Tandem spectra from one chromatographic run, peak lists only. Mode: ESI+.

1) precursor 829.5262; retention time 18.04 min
peaks <- data.frame(m_z = c(829.527),
  ab = c(100))

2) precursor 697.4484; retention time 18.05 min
peaks <- data.frame(m_z = c(697.449),
  ab = c(100))

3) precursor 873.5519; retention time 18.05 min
peaks <- data.frame(m_z = c(873.554),
  ab = c(100))

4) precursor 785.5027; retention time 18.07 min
peaks <- data.frame(m_z = c(785.501),
  ab = c(100))

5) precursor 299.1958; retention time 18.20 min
peaks <- data.frame(m_z = c(74.097, 299.197),
  ab = c(33, 100))

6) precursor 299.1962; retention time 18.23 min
peaks <- data.frame(m_z = c(74.096, 299.196),
  ab = c(42, 100))

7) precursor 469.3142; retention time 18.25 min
peaks <- data.frame(m_z = c(467.290, 467.792, 469.314),
  ab = c(12, 10, 100))

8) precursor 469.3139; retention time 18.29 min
peaks <- data.frame(m_z = c(467.290, 467.792, 469.313),
  ab = c(28, 12, 100))

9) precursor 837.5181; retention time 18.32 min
peaks <- data.frame(m_z = c(199.094, 200.102, 214.118, 230.114, 241.104, 243.120, 244.127, 257.138, 271.153, 274.139, 285.130, 287.147, 331.173, 375.200, 419.224, 463.252, 507.278, 579.299, 607.326, 679.386, 680.390, 681.393, 695.381, 696.383, 697.384, 837.515),
  ab = c(11, 11, 8, 5, 7, 6, 6, 5, 11, 6, 5, 13, 15, 9, 7, 5, 10, 8, 6, 84, 38, 7, 100, 32, 9, 9))

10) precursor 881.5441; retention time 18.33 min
peaks <- data.frame(m_z = c(199.095, 200.102, 213.110, 214.118, 230.112, 243.120, 244.127, 257.136, 271.152, 287.147, 331.172, 347.168, 375.199, 417.209, 419.225, 463.249, 507.277, 551.300, 623.324, 723.412, 724.416, 725.415, 739.407, 740.411, 741.413, 881.542),
  ab = c(7, 6, 4, 6, 6, 7, 5, 6, 8, 9, 10, 3, 9, 4, 9, 7, 3, 6, 7, 82, 31, 6, 100, 35, 8, 8))

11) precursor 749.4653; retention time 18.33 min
peaks <- data.frame(m_z = c(186.087, 199.094, 200.102, 214.117, 215.090, 230.113, 242.113, 243.120, 259.115, 271.152, 272.123, 274.139, 285.132, 287.147, 301.126, 329.157, 331.173, 375.198, 419.225, 491.245, 519.278, 591.334, 592.337, 593.340, 607.329, 608.333, 609.339, 749.461),
  ab = c(6, 9, 9, 5, 5, 8, 6, 14, 7, 7, 7, 11, 8, 13, 5, 5, 11, 6, 10, 7, 5, 93, 28, 5, 100, 29, 7, 5))

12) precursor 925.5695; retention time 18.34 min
peaks <- data.frame(m_z = c(155.068, 171.061, 199.094, 200.100, 214.118, 227.126, 230.112, 243.120, 244.127, 257.137, 259.116, 271.152, 274.138, 287.147, 288.150, 315.179, 331.171, 375.199, 419.224, 463.251, 507.278, 551.303, 595.328, 667.346, 695.379, 767.439, 768.443, 769.443, 783.433, 784.436, 785.438, 925.568),
  ab = c(3, 4, 6, 4, 9, 3, 4, 6, 5, 6, 4, 9, 4, 9, 4, 4, 5, 9, 5, 7, 5, 4, 7, 10, 6, 79, 31, 9, 100, 37, 10, 6))

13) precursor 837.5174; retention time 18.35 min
peaks <- data.frame(m_z = c(111.041, 183.099, 186.085, 199.094, 200.102, 213.109, 214.117, 215.089, 227.126, 230.113, 243.121, 244.128, 257.136, 258.144, 271.152, 274.140, 285.132, 287.147, 303.140, 329.158, 331.174, 373.183, 375.200, 419.225, 463.249, 507.277, 579.299, 607.329, 679.386, 680.390, 681.392, 695.382, 696.385, 697.387, 835.502, 837.519),
  ab = c(4, 5, 4, 7, 8, 4, 11, 3, 5, 5, 7, 6, 6, 6, 8, 6, 3, 13, 4, 6, 8, 5, 8, 6, 4, 9, 9, 5, 85, 29, 8, 100, 29, 8, 4, 8))

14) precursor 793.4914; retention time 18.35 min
peaks <- data.frame(m_z = c(171.063, 199.095, 200.101, 214.116, 215.089, 227.125, 230.112, 243.120, 244.129, 257.136, 259.115, 271.151, 272.124, 274.138, 285.131, 286.137, 287.147, 303.142, 329.158, 331.173, 345.154, 373.183, 375.198, 413.249, 419.224, 463.250, 535.271, 563.302, 577.320, 635.360, 636.363, 637.366, 651.355, 652.358, 653.361, 793.495),
  ab = c(4, 5, 8, 8, 3, 4, 6, 7, 5, 5, 5, 6, 5, 5, 4, 4, 14, 5, 4, 8, 4, 4, 7, 4, 3, 8, 7, 4, 3, 85, 23, 8, 100, 32, 9, 5))

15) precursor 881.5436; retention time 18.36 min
peaks <- data.frame(m_z = c(111.042, 171.063, 199.095, 200.102, 213.110, 214.117, 227.127, 230.112, 243.121, 244.127, 257.136, 271.152, 274.138, 287.147, 329.158, 331.173, 347.168, 373.181, 375.200, 419.226, 463.251, 479.247, 507.279, 551.304, 623.325, 651.355, 723.413, 724.415, 725.417, 739.407, 740.411, 741.413, 879.528, 881.542),
  ab = c(4, 4, 8, 6, 3, 9, 4, 5, 7, 5, 5, 8, 5, 8, 4, 7, 3, 3, 6, 6, 5, 3, 5, 7, 7, 6, 79, 26, 7, 100, 34, 9, 3, 8))

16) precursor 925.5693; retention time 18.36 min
peaks <- data.frame(m_z = c(111.042, 199.094, 200.102, 214.117, 230.113, 243.120, 244.127, 257.136, 258.144, 271.152, 274.139, 287.147, 331.173, 375.201, 419.224, 463.251, 551.303, 595.330, 667.350, 681.362, 695.383, 767.439, 768.444, 769.446, 783.434, 784.437, 785.443, 925.571),
  ab = c(4, 6, 5, 6, 6, 6, 6, 7, 3, 13, 6, 5, 10, 7, 6, 6, 7, 7, 5, 3, 4, 83, 31, 7, 100, 39, 10, 9))

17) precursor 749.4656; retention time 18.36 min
peaks <- data.frame(m_z = c(111.042, 199.093, 200.102, 214.117, 215.089, 230.113, 242.112, 243.119, 244.128, 259.115, 271.152, 272.121, 274.140, 285.130, 287.146, 288.152, 329.159, 331.172, 373.184, 375.200, 419.224, 491.246, 591.334, 592.337, 593.342, 607.329, 608.333, 609.336, 747.455, 749.468),
  ab = c(5, 8, 11, 7, 5, 10, 5, 17, 6, 8, 5, 5, 7, 7, 11, 4, 6, 9, 7, 5, 9, 9, 84, 23, 6, 100, 31, 6, 5, 5))

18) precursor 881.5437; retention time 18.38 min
peaks <- data.frame(m_z = c(112.050, 186.086, 199.093, 200.102, 214.118, 228.134, 230.112, 243.119, 244.128, 257.136, 271.152, 274.139, 287.147, 329.156, 331.175, 375.201, 417.210, 419.226, 463.252, 507.277, 551.304, 623.325, 637.342, 723.414, 724.416, 725.419, 739.409, 740.412, 741.412, 881.546),
  ab = c(4, 4, 7, 8, 7, 4, 6, 8, 5, 5, 11, 6, 10, 5, 8, 10, 4, 7, 7, 5, 6, 9, 4, 76, 32, 7, 100, 33, 8, 8))

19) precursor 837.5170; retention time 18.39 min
peaks <- data.frame(m_z = c(155.067, 171.064, 186.086, 199.094, 200.101, 214.117, 215.089, 230.112, 243.119, 244.129, 259.115, 271.152, 274.138, 287.147, 329.155, 331.173, 373.182, 375.198, 413.249, 419.226, 463.251, 507.279, 579.298, 607.328, 679.388, 680.392, 681.395, 695.382, 696.386, 697.389, 837.519),
  ab = c(4, 5, 4, 8, 6, 10, 4, 7, 7, 5, 5, 9, 5, 15, 5, 12, 4, 5, 4, 9, 4, 8, 9, 5, 93, 25, 6, 100, 36, 7, 8))

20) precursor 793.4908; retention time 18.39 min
peaks <- data.frame(m_z = c(186.087, 199.095, 200.103, 214.118, 230.113, 243.122, 244.125, 259.116, 271.152, 274.137, 285.129, 287.147, 288.153, 329.158, 331.173, 373.182, 375.198, 463.251, 535.274, 563.304, 635.360, 636.366, 651.355, 652.358, 653.363, 793.492),
  ab = c(5, 7, 5, 7, 5, 8, 4, 6, 6, 8, 5, 15, 4, 6, 9, 5, 6, 6, 9, 4, 69, 21, 100, 28, 6, 6))

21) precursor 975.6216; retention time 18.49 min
peaks <- data.frame(m_z = c(975.624),
  ab = c(100))

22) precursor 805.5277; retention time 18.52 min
peaks <- data.frame(m_z = c(805.529),
  ab = c(100))

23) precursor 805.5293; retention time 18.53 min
peaks <- data.frame(m_z = c(805.528),
  ab = c(100))

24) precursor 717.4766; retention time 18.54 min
peaks <- data.frame(m_z = c(717.475),
  ab = c(100))

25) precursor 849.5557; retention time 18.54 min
peaks <- data.frame(m_z = c(70.065, 128.108, 849.554),
  ab = c(5, 3, 100))

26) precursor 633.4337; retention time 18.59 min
peaks <- data.frame(m_z = c(631.417, 633.433),
  ab = c(3, 100))

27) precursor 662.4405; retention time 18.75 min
peaks <- data.frame(m_z = c(353.266, 662.440),
  ab = c(6, 100))

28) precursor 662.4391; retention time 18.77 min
peaks <- data.frame(m_z = c(396.213, 662.441),
  ab = c(3, 100))

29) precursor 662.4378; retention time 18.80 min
peaks <- data.frame(m_z = c(396.216, 662.439),
  ab = c(5, 100))

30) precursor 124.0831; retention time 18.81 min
peaks <- data.frame(m_z = c(82.065, 83.060, 108.045, 122.096),
  ab = c(10, 12, 12, 100))

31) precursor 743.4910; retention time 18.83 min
peaks <- data.frame(m_z = c(743.491),
  ab = c(100))

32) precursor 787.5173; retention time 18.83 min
peaks <- data.frame(m_z = c(787.518),
  ab = c(100))

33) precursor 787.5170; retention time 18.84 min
peaks <- data.frame(m_z = c(507.277, 787.518),
  ab = c(1, 100))

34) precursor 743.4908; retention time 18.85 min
peaks <- data.frame(m_z = c(463.252, 743.491),
  ab = c(1, 100))

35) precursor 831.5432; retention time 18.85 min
peaks <- data.frame(m_z = c(551.303, 831.543),
  ab = c(1, 100))

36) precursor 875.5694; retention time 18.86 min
peaks <- data.frame(m_z = c(595.330, 667.347, 875.569),
  ab = c(1, 1, 100))

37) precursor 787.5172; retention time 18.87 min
peaks <- data.frame(m_z = c(507.277, 787.518),
  ab = c(1, 100))

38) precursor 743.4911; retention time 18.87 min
peaks <- data.frame(m_z = c(743.492),
  ab = c(100))

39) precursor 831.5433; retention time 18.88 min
peaks <- data.frame(m_z = c(551.303, 831.544),
  ab = c(1, 100))

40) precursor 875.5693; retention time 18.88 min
peaks <- data.frame(m_z = c(595.331, 667.352, 875.571),
  ab = c(1, 1, 100))

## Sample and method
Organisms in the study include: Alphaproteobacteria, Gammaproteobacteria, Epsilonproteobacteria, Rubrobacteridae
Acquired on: maXis
This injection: method: C18 reversed phase, positive ESI, maXis QToF; extract: acetone extract of biomass; material: bacterial cells
Dataset: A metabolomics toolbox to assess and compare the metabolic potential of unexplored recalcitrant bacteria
